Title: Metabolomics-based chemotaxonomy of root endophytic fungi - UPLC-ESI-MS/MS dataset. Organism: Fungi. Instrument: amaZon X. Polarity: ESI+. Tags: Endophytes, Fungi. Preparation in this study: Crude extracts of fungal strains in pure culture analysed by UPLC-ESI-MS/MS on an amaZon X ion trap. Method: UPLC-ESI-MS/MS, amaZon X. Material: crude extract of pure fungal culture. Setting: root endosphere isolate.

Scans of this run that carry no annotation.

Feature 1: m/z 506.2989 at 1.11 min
[278.900,4%]
[280.981,3%]
[390.823,3%]
[443.849,2%]
[467.885,8%]
[469.895,100%]
[470.885,45%]
[485.927,6%]
[486.924,3%]
[487.872,75%]
[488.882,33%]
[489.357,2%]

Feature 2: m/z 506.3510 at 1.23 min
[248.844,3%]
[249.822,4%]
[278.830,3%]
[280.939,6%]
[351.866,2%]
[415.858,3%]
[467.911,5%]
[469.871,100%]
[470.852,45%]
[471.878,5%]
[485.979,5%]
[486.885,5%]
[487.860,99%]
[488.918,38%]
[489.406,2%]
[490.225,4%]
[490.473,2%]

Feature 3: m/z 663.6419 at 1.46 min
[224.964,8%]
[278.928,4%]
[332.991,5%]
[353.241,7%]
[355.804,4%]
[371.749,4%]
[395.866,4%]
[435.116,5%]
[451.747,7%]
[451.900,4%]
[458.959,14%]
[462.524,4%]
[478.837,17%]
[480.685,6%]
[480.943,34%]
[481.801,22%]
[495.127,58%]
[495.603,5%]
[496.049,14%]
[509.741,4%]
[523.027,4%]
[536.834,3%]
[551.219,100%]
[552.193,29%]
[553.240,4%]
[598.304,4%]
[598.990,5%]
[607.320,79%]
[607.935,7%]
[608.354,34%]
[608.622,6%]
[616.491,8%]
[618.054,7%]
[625.201,13%]
[628.928,5%]
[642.154,6%]

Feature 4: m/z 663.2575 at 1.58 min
[257.906,6%]
[272.272,9%]
[306.022,5%]
[309.116,6%]
[406.714,10%]
[416.729,9%]
[419.103,5%]
[435.104,7%]
[435.959,7%]
[452.930,6%]
[460.933,9%]
[463.967,5%]
[464.398,7%]
[466.772,5%]
[478.913,12%]
[479.974,6%]
[480.892,16%]
[481.934,5%]
[495.141,74%]
[496.171,30%]
[524.584,9%]
[540.772,7%]
[549.147,7%]
[551.221,78%]
[551.461,11%]
[552.181,44%]
[600.460,6%]
[607.315,100%]
[607.636,6%]
[608.330,17%]
[616.740,6%]
[617.272,9%]
[625.087,6%]
[630.237,6%]
[631.366,7%]
[644.994,7%]

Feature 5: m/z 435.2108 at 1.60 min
[205.802,29%]
[207.051,18%]
[218.896,41%]
[234.895,13%]
[237.871,27%]
[255.115,29%]
[300.990,19%]
[318.897,38%]
[327.053,24%]
[334.284,29%]
[345.928,100%]
[355.022,24%]
[355.896,20%]
[356.928,31%]
[358.835,49%]
[361.210,27%]
[370.771,20%]
[371.929,14%]
[372.793,19%]
[373.678,47%]
[373.940,22%]
[375.052,13%]
[377.892,21%]
[378.397,69%]
[379.398,21%]
[379.777,30%]
[382.022,13%]
[388.022,21%]
[389.959,59%]
[397.053,34%]
[401.865,15%]
[402.866,45%]
[414.721,48%]
[415.810,78%]
[416.989,13%]
[418.873,35%]

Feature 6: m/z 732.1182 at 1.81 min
[279.872,4%]
[353.852,31%]
[405.861,7%]
[431.879,8%]
[432.898,9%]
[433.852,76%]
[434.841,5%]
[477.929,6%]
[487.903,2%]
[503.895,11%]
[504.924,5%]
[505.232,2%]
[505.888,100%]
[506.891,7%]

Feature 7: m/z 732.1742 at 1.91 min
[279.836,3%]
[353.854,30%]
[354.850,4%]
[359.820,3%]
[387.907,3%]
[405.863,7%]
[416.983,2%]
[431.909,9%]
[432.804,7%]
[433.859,81%]
[434.864,5%]
[477.890,9%]
[503.944,11%]
[504.896,3%]
[505.874,100%]
[506.923,14%]
[527.666,2%]

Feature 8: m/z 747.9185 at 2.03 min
[363.753,4%]
[365.830,2%]
[369.809,10%]
[379.831,4%]
[395.936,3%]
[397.821,2%]
[401.812,2%]
[408.904,2%]
[419.741,2%]
[420.843,3%]
[437.792,18%]
[438.838,22%]
[447.838,3%]
[449.870,7%]
[458.958,4%]
[459.883,4%]
[493.884,4%]
[503.976,2%]
[519.943,17%]
[520.573,2%]
[520.926,8%]
[521.909,100%]
[537.927,3%]
[710.102,2%]

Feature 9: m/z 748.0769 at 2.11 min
[246.834,6%]
[268.900,5%]
[333.849,5%]
[370.828,7%]
[375.897,6%]
[395.783,6%]
[409.865,5%]
[419.835,6%]
[420.845,6%]
[437.741,24%]
[438.766,18%]
[439.783,7%]
[440.741,6%]
[443.148,6%]
[449.813,12%]
[453.847,7%]
[455.846,5%]
[464.121,5%]
[477.428,5%]
[493.865,10%]
[503.992,6%]
[519.869,11%]
[520.987,12%]
[521.909,100%]
[522.452,5%]
[522.935,4%]
[535.863,5%]
[537.922,15%]
[550.249,6%]
[552.884,5%]
[599.990,5%]
[602.094,4%]
[645.900,5%]
[663.365,4%]
[664.002,13%]
[672.116,5%]

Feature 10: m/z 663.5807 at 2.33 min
[274.927,4%]
[306.022,3%]
[313.115,3%]
[338.178,6%]
[382.773,3%]
[420.839,3%]
[424.796,8%]
[445.866,4%]
[446.990,6%]
[451.897,3%]
[452.872,6%]
[467.741,9%]
[495.049,37%]
[496.141,35%]
[498.084,4%]
[501.492,3%]
[544.153,7%]
[549.116,4%]
[551.197,59%]
[552.183,21%]
[552.350,5%]
[552.683,4%]
[565.805,3%]
[598.396,3%]
[600.392,5%]
[606.303,9%]
[606.774,3%]
[607.323,100%]
[608.301,42%]
[609.210,3%]
[615.867,8%]
[618.306,3%]
[625.024,5%]
[625.278,5%]
[645.123,6%]
[646.094,13%]

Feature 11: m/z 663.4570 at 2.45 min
[236.928,6%]
[255.928,7%]
[324.928,6%]
[339.772,5%]
[384.928,6%]
[395.866,4%]
[405.022,7%]
[424.895,5%]
[433.837,6%]
[447.053,6%]
[452.740,5%]
[462.991,9%]
[468.053,6%]
[480.022,10%]
[494.246,4%]
[495.118,43%]
[496.092,21%]
[496.224,8%]
[506.048,5%]
[546.678,5%]
[549.959,5%]
[550.341,7%]
[550.561,12%]
[551.198,100%]
[552.180,58%]
[579.878,10%]
[596.992,4%]
[602.867,5%]
[606.994,19%]
[607.372,81%]
[607.759,5%]
[608.436,25%]
[622.875,9%]
[625.048,9%]
[627.898,10%]
[644.214,6%]

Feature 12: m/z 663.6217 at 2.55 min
[248.772,3%]
[353.772,3%]
[422.178,5%]
[434.992,6%]
[450.012,3%]
[454.696,6%]
[458.741,3%]
[463.022,5%]
[466.741,4%]
[495.136,27%]
[495.419,6%]
[496.100,18%]
[525.022,4%]
[528.554,3%]
[528.961,4%]
[550.490,3%]
[551.234,100%]
[551.804,4%]
[552.171,24%]
[552.387,26%]
[561.022,7%]
[578.115,3%]
[589.182,3%]
[607.361,72%]
[607.891,3%]
[608.216,18%]
[608.428,11%]
[620.866,4%]
[626.028,6%]
[630.240,3%]
[630.866,3%]
[643.116,3%]
[644.223,3%]
[645.964,4%]
[649.991,4%]
[652.491,4%]

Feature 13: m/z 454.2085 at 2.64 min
[217.776,2%]
[223.867,2%]
[235.878,2%]
[237.026,4%]
[237.967,4%]
[255.966,3%]
[258.721,2%]
[273.258,4%]
[295.786,3%]
[297.934,2%]
[309.914,3%]
[310.966,3%]
[325.892,4%]
[327.786,5%]
[327.958,3%]
[328.952,3%]
[357.926,4%]
[361.849,4%]
[362.902,4%]
[372.869,2%]
[375.853,2%]
[381.830,4%]
[383.027,4%]
[388.895,2%]
[389.885,2%]
[399.887,8%]
[416.952,3%]
[417.881,18%]
[418.869,22%]
[420.890,3%]
[433.956,6%]
[434.969,6%]
[435.857,100%]
[436.866,30%]
[438.887,4%]
[440.110,2%]

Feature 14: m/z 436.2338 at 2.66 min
[137.032,14%]
[165.990,10%]
[222.991,22%]
[223.900,12%]
[235.826,24%]
[236.982,84%]
[237.965,11%]
[252.823,8%]
[253.859,7%]
[255.065,8%]
[257.872,8%]
[267.897,8%]
[270.820,9%]
[282.848,23%]
[309.907,28%]
[319.893,10%]
[321.898,9%]
[327.870,13%]
[331.024,9%]
[334.925,15%]
[343.773,7%]
[358.796,11%]
[372.976,12%]
[381.772,8%]
[382.818,8%]
[390.865,9%]
[391.243,14%]
[392.944,9%]
[398.947,10%]
[399.804,57%]
[400.844,10%]
[415.961,14%]
[416.845,14%]
[417.922,100%]
[418.914,30%]
[421.716,8%]

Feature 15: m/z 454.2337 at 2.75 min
[193.992,11%]
[209.081,9%]
[237.815,16%]
[238.803,14%]
[246.897,7%]
[287.865,12%]
[315.991,15%]
[323.897,10%]
[327.865,19%]
[339.990,8%]
[340.979,18%]
[372.864,16%]
[373.074,10%]
[378.990,8%]
[380.053,10%]
[381.025,8%]
[384.834,13%]
[388.983,21%]
[390.978,10%]
[392.918,23%]
[400.928,8%]
[402.756,8%]
[416.926,17%]
[418.914,38%]
[419.858,29%]
[420.868,34%]
[422.866,13%]
[426.835,9%]
[428.303,11%]
[430.303,26%]
[433.294,16%]
[435.002,31%]
[435.874,100%]
[436.808,23%]
[437.928,9%]
[438.119,17%]

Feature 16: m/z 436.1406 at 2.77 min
[137.007,36%]
[176.022,20%]
[208.076,16%]
[215.114,15%]
[219.992,31%]
[228.897,40%]
[234.928,16%]
[236.988,96%]
[254.865,23%]
[266.959,28%]
[283.896,28%]
[299.866,20%]
[308.770,12%]
[329.022,87%]
[334.897,37%]
[344.022,32%]
[344.908,65%]
[347.928,31%]
[362.774,21%]
[376.101,40%]
[382.834,44%]
[385.865,100%]
[391.831,36%]
[392.055,77%]
[397.866,38%]
[399.679,19%]
[401.016,42%]
[401.758,47%]
[402.814,29%]
[415.897,33%]
[416.865,16%]
[417.840,22%]
[418.849,61%]
[419.070,14%]
[426.482,22%]
[433.365,15%]

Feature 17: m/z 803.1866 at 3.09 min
[347.804,16%]
[351.772,10%]
[351.966,9%]
[371.022,13%]
[388.990,11%]
[390.914,24%]
[392.897,11%]
[398.990,15%]
[404.897,22%]
[410.916,17%]
[411.865,12%]
[412.834,100%]
[420.992,16%]
[428.835,10%]
[432.945,17%]
[445.834,15%]
[460.804,16%]
[462.973,55%]
[474.975,21%]
[496.803,11%]
[519.074,13%]
[547.085,13%]
[548.502,15%]
[557.897,12%]
[576.928,26%]
[577.928,24%]
[589.057,13%]
[620.053,13%]
[630.803,28%]
[663.491,10%]
[666.553,16%]
[684.084,9%]
[695.209,17%]
[719.022,12%]
[727.960,11%]
[747.147,11%]

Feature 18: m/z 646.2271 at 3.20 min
[224.910,100%]
[227.991,27%]
[262.994,37%]
[324.991,16%]
[350.835,18%]
[351.212,15%]
[368.866,29%]
[386.807,64%]
[390.886,33%]
[402.866,16%]
[421.023,37%]
[430.796,17%]
[431.931,26%]
[433.838,15%]
[441.866,28%]
[444.825,19%]
[448.832,15%]
[463.803,31%]
[478.740,24%]
[513.930,22%]
[536.959,17%]
[557.012,17%]
[566.958,19%]
[583.937,22%]
[592.805,41%]
[603.142,18%]
[608.466,36%]
[608.909,31%]
[610.853,48%]
[611.098,40%]
[613.971,17%]
[614.214,31%]
[617.837,15%]
[626.136,32%]
[626.927,49%]
[629.205,49%]

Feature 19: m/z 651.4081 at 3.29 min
[229.876,18%]
[261.834,11%]
[264.852,19%]
[265.837,15%]
[306.866,8%]
[370.960,7%]
[397.866,20%]
[407.911,20%]
[408.906,100%]
[409.044,23%]
[409.917,12%]
[426.912,10%]
[427.210,12%]
[427.929,16%]
[429.866,11%]
[434.866,13%]
[436.009,33%]
[437.803,16%]
[439.928,9%]
[442.840,12%]
[444.855,26%]
[452.759,11%]
[464.916,11%]
[522.022,10%]
[531.147,17%]
[551.226,13%]
[582.840,8%]
[587.105,31%]
[606.079,16%]
[606.919,19%]
[615.741,10%]
[630.890,40%]
[631.128,14%]
[632.127,37%]
[632.913,19%]
[633.889,22%]

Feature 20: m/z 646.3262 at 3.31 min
[207.874,23%]
[210.897,18%]
[224.946,44%]
[349.779,28%]
[368.930,24%]
[371.772,16%]
[386.768,51%]
[392.904,20%]
[399.897,20%]
[403.988,20%]
[422.852,25%]
[432.053,15%]
[432.867,18%]
[436.053,16%]
[440.772,15%]
[462.884,19%]
[466.757,17%]
[470.116,26%]
[488.959,27%]
[520.123,36%]
[522.366,15%]
[557.172,16%]
[558.105,23%]
[568.897,16%]
[588.084,25%]
[593.037,25%]
[593.931,16%]
[602.933,64%]
[609.172,15%]
[610.115,15%]
[611.059,100%]
[619.823,15%]
[626.094,44%]
[627.000,29%]
[628.144,37%]
[629.990,18%]

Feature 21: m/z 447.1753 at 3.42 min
[125.116,17%]
[220.809,31%]
[220.962,16%]
[221.975,25%]
[222.986,22%]
[224.960,27%]
[248.930,91%]
[264.998,75%]
[306.992,37%]
[308.865,17%]
[311.710,24%]
[317.959,17%]
[318.991,26%]
[340.929,25%]
[348.991,19%]
[360.884,22%]
[367.941,23%]
[372.944,19%]
[382.870,28%]
[383.827,42%]
[384.964,35%]
[385.741,22%]
[387.462,18%]
[394.949,24%]
[396.992,25%]
[398.965,26%]
[402.022,19%]
[408.806,49%]
[411.022,16%]
[412.896,20%]
[422.459,18%]
[426.952,39%]
[427.653,20%]
[427.876,31%]
[428.894,100%]
[429.952,51%]

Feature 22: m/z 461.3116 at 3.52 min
[164.803,4%]
[176.939,4%]
[191.991,8%]
[220.866,7%]
[222.890,15%]
[223.943,8%]
[241.043,8%]
[246.959,5%]
[264.869,13%]
[318.897,5%]
[332.918,5%]
[340.180,5%]
[370.898,7%]
[384.835,7%]
[386.944,15%]
[387.745,4%]
[398.897,9%]
[399.803,5%]
[400.844,7%]
[401.293,7%]
[401.868,4%]
[406.658,9%]
[412.928,5%]
[416.951,4%]
[422.825,5%]
[423.974,12%]
[424.949,9%]
[429.022,6%]
[430.859,10%]
[431.974,13%]
[440.910,15%]
[441.758,6%]
[442.920,100%]
[443.840,61%]
[444.219,12%]
[444.920,5%]

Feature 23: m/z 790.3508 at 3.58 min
[447.972,5%]
[448.930,3%]
[488.866,4%]
[516.924,17%]
[517.616,5%]
[517.913,5%]
[520.907,7%]
[521.887,17%]
[531.884,3%]
[532.945,5%]
[533.916,9%]
[542.541,3%]
[548.804,6%]
[549.938,12%]
[550.979,5%]
[551.904,100%]
[552.988,36%]
[569.913,24%]
[570.712,6%]
[571.733,4%]
[572.089,5%]
[572.968,3%]
[576.459,4%]
[577.059,3%]
[581.965,12%]
[582.436,3%]
[603.428,4%]
[708.867,3%]
[722.179,4%]
[740.085,3%]
[741.924,3%]
[743.071,4%]
[752.164,5%]
[771.903,11%]
[772.129,7%]
[772.992,8%]

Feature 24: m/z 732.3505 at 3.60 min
[225.022,3%]
[446.001,3%]
[446.808,3%]
[447.031,5%]
[447.890,3%]
[459.923,2%]
[460.848,2%]
[461.905,14%]
[463.005,4%]
[475.917,12%]
[476.765,4%]
[477.927,13%]
[478.104,5%]
[479.915,100%]
[480.888,24%]
[491.861,16%]
[492.910,10%]
[493.968,5%]
[495.929,7%]
[496.929,4%]
[509.907,5%]
[510.812,4%]
[511.902,8%]
[527.873,18%]
[532.399,2%]
[564.853,4%]
[624.116,2%]
[652.969,2%]
[665.928,6%]
[684.020,13%]
[685.127,4%]
[697.054,2%]
[712.088,10%]
[713.104,10%]
[714.159,11%]
[715.010,4%]

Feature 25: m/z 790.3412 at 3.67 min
[360.915,21%]
[376.912,31%]
[384.897,19%]
[402.878,27%]
[403.910,28%]
[412.847,20%]
[426.926,25%]
[427.838,31%]
[448.889,41%]
[449.956,29%]
[488.892,28%]
[505.020,28%]
[509.772,18%]
[515.951,28%]
[519.913,67%]
[537.241,24%]
[548.084,21%]
[570.053,20%]
[574.073,19%]
[594.022,18%]
[668.774,19%]
[690.098,21%]
[695.679,18%]
[696.178,19%]
[726.111,21%]
[735.981,24%]
[738.626,19%]
[753.110,27%]
[758.022,18%]
[770.143,47%]
[771.130,100%]
[771.953,21%]
[772.183,29%]
[773.063,34%]
[781.056,39%]
[788.647,22%]

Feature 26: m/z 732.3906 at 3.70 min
[264.858,13%]
[265.897,10%]
[319.022,11%]
[366.952,10%]
[378.818,9%]
[391.897,11%]
[442.034,10%]
[444.981,11%]
[445.926,9%]
[446.981,18%]
[460.973,14%]
[461.906,22%]
[462.902,15%]
[479.964,12%]
[487.022,15%]
[488.006,9%]
[488.840,16%]
[489.959,15%]
[490.972,10%]
[545.348,11%]
[559.055,10%]
[588.959,9%]
[624.920,17%]
[642.000,13%]
[661.616,17%]
[666.242,10%]
[676.959,9%]
[686.554,11%]
[694.315,10%]
[695.078,9%]
[696.008,23%]
[712.073,100%]
[712.997,16%]
[713.633,10%]
[714.075,26%]
[715.090,36%]

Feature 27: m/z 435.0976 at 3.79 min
[124.973,7%]
[152.846,4%]
[188.930,5%]
[208.881,11%]
[220.866,5%]
[225.005,6%]
[248.929,4%]
[250.975,32%]
[263.006,6%]
[280.803,5%]
[290.241,4%]
[290.773,10%]
[295.338,4%]
[302.891,8%]
[327.924,8%]
[342.959,4%]
[344.772,4%]
[348.994,7%]
[358.865,5%]
[361.762,5%]
[373.054,6%]
[382.947,10%]
[386.901,8%]
[388.908,6%]
[389.843,5%]
[392.741,8%]
[398.988,7%]
[400.873,100%]
[404.961,6%]
[406.803,4%]
[414.928,13%]
[415.908,11%]
[416.930,10%]
[417.142,5%]
[417.744,13%]
[418.889,39%]

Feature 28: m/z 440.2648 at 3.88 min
[134.983,3%]
[153.108,4%]
[162.956,11%]
[180.955,32%]
[181.923,5%]
[199.014,90%]
[199.961,6%]
[201.211,3%]
[224.909,29%]
[225.975,2%]
[226.865,2%]
[242.912,8%]
[243.935,2%]
[260.959,2%]
[316.865,2%]
[358.130,4%]
[370.922,10%]
[384.887,3%]
[385.961,3%]
[386.974,8%]
[388.114,3%]
[388.384,3%]
[391.116,3%]
[393.866,3%]
[402.922,11%]
[404.949,30%]
[405.936,6%]
[409.866,3%]
[411.835,2%]
[419.950,5%]
[421.010,7%]
[421.936,19%]
[422.456,48%]
[422.874,100%]
[423.329,4%]
[423.860,18%]

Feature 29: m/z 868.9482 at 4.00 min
[444.952,100%]
[445.931,20%]
[446.952,12%]

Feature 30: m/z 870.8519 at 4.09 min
[440.902,2%]
[442.932,2%]
[443.951,3%]
[444.974,100%]
[445.989,24%]
[446.993,98%]
[447.936,18%]
[448.964,16%]
[450.008,6%]
[450.997,5%]
[472.974,2%]
[833.113,2%]

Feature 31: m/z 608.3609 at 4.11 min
[224.990,6%]
[309.027,5%]
[320.772,4%]
[327.034,9%]
[354.762,5%]
[366.746,5%]
[370.845,4%]
[391.428,5%]
[412.837,5%]
[414.892,13%]
[425.862,6%]
[426.872,9%]
[440.899,5%]
[475.965,5%]
[476.955,5%]
[484.901,5%]
[504.834,4%]
[507.053,5%]
[508.934,4%]
[544.120,4%]
[545.002,5%]
[547.152,10%]
[548.181,6%]
[551.001,6%]
[552.993,6%]
[555.935,5%]
[563.035,11%]
[570.871,4%]
[572.005,8%]
[573.030,16%]
[588.036,11%]
[589.134,25%]
[589.999,14%]
[591.188,100%]
[591.335,15%]
[592.227,36%]

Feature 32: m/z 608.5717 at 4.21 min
[216.889,18%]
[236.943,14%]
[366.863,17%]
[368.909,15%]
[370.831,17%]
[395.848,23%]
[398.849,18%]
[426.701,24%]
[461.895,25%]
[463.960,14%]
[475.062,48%]
[496.917,22%]
[502.897,17%]
[505.147,16%]
[526.980,17%]
[528.849,21%]
[536.015,20%]
[537.053,19%]
[544.804,16%]
[546.495,14%]
[547.004,24%]
[553.047,19%]
[560.992,33%]
[563.902,15%]
[570.006,15%]
[573.034,67%]
[574.179,20%]
[575.211,14%]
[579.147,15%]
[588.043,27%]
[588.404,21%]
[589.051,50%]
[590.109,47%]
[591.143,100%]
[591.396,34%]
[597.866,14%]

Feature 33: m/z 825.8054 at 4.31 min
[310.961,2%]
[323.084,3%]
[341.127,12%]
[342.076,4%]
[359.027,13%]
[360.048,3%]
[377.031,6%]
[395.042,100%]
[396.028,19%]
[435.045,4%]
[789.350,5%]

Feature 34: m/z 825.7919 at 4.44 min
[341.081,7%]
[356.941,5%]
[359.127,6%]
[374.977,6%]
[377.075,10%]
[393.005,5%]
[395.010,100%]
[396.071,15%]
[401.129,4%]
[404.973,61%]
[405.994,15%]
[406.992,23%]
[410.917,9%]
[413.015,12%]
[413.998,6%]
[417.039,5%]
[424.822,6%]
[428.924,9%]
[430.970,11%]
[432.998,29%]
[434.103,6%]
[434.982,14%]
[440.897,26%]
[442.954,9%]
[445.022,7%]
[446.961,20%]
[458.919,6%]
[474.936,7%]
[539.036,5%]
[613.003,5%]
[628.122,4%]
[788.147,8%]
[805.141,9%]
[805.353,7%]
[806.189,14%]
[807.233,11%]

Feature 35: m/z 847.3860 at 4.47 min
[340.988,3%]
[393.046,7%]
[401.834,4%]
[408.984,4%]
[420.889,3%]
[424.856,27%]
[425.871,6%]
[426.899,27%]
[427.985,6%]
[428.949,19%]
[430.976,20%]
[432.063,11%]
[433.038,42%]
[434.026,9%]
[435.035,100%]
[435.986,18%]
[437.016,26%]
[440.911,33%]
[441.903,7%]
[442.918,11%]
[443.911,7%]
[444.971,21%]
[446.934,9%]
[447.945,5%]
[449.044,8%]
[450.060,3%]
[451.048,8%]
[467.021,4%]
[475.037,7%]
[648.299,5%]
[772.308,3%]
[809.354,6%]
[810.094,5%]
[811.300,5%]
[827.163,11%]
[828.176,7%]

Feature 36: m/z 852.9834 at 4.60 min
[399.015,7%]
[400.969,68%]
[401.957,11%]
[410.904,8%]
[428.928,11%]
[430.986,10%]
[433.036,92%]
[434.058,15%]
[435.004,47%]
[436.036,44%]
[437.011,27%]
[438.071,25%]
[438.933,10%]
[440.872,24%]
[441.861,7%]
[442.934,20%]
[449.067,7%]
[461.053,5%]
[463.049,12%]
[472.949,100%]
[473.935,18%]
[474.986,18%]
[488.903,4%]
[638.045,12%]
[638.925,8%]
[669.098,9%]
[796.260,4%]
[809.271,12%]
[814.256,10%]
[815.287,6%]
[816.345,7%]
[832.069,10%]
[832.366,9%]
[833.148,8%]
[833.349,5%]
[834.183,9%]

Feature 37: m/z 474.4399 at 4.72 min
[186.981,12%]
[230.925,10%]
[246.845,16%]
[248.940,84%]
[249.844,14%]
[264.926,100%]
[266.022,4%]
[266.935,24%]
[279.803,7%]
[286.844,5%]
[300.862,10%]
[301.027,4%]
[328.866,4%]
[343.002,6%]
[357.898,6%]
[370.835,5%]
[387.002,5%]
[399.056,4%]
[399.789,5%]
[410.945,15%]
[412.926,18%]
[413.113,5%]
[413.998,5%]
[420.848,5%]
[426.858,7%]
[428.877,18%]
[430.846,5%]
[436.884,10%]
[437.218,4%]
[439.893,4%]
[446.804,5%]
[454.014,10%]
[454.922,60%]
[455.966,29%]
[456.989,22%]
[458.037,5%]

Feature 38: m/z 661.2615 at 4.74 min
[266.903,4%]
[398.987,3%]
[417.040,100%]
[418.023,20%]
[418.988,4%]
[435.022,11%]
[615.079,2%]
[623.148,6%]
[624.195,2%]
[625.147,3%]
[641.159,5%]
[642.115,3%]
[642.949,5%]
[643.234,4%]

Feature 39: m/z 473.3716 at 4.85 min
[186.990,21%]
[226.896,4%]
[230.924,7%]
[245.956,5%]
[246.933,23%]
[248.936,85%]
[249.967,6%]
[252.760,5%]
[264.932,100%]
[265.955,7%]
[266.885,15%]
[298.804,5%]
[306.954,8%]
[307.984,9%]
[342.867,5%]
[344.991,4%]
[366.866,4%]
[393.018,9%]
[410.872,19%]
[411.744,5%]
[412.006,8%]
[412.933,5%]
[419.178,5%]
[423.989,6%]
[426.882,8%]
[428.964,15%]
[434.917,8%]
[435.827,5%]
[436.909,8%]
[445.991,4%]
[452.957,10%]
[453.211,5%]
[454.066,12%]
[454.936,38%]
[455.963,11%]
[456.974,5%]

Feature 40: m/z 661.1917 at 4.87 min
[264.922,3%]
[399.031,5%]
[417.017,100%]
[418.006,19%]
[419.024,8%]
[435.051,2%]
[623.051,2%]
[624.099,2%]
[625.133,4%]
[641.057,6%]
[642.089,5%]
[643.075,12%]
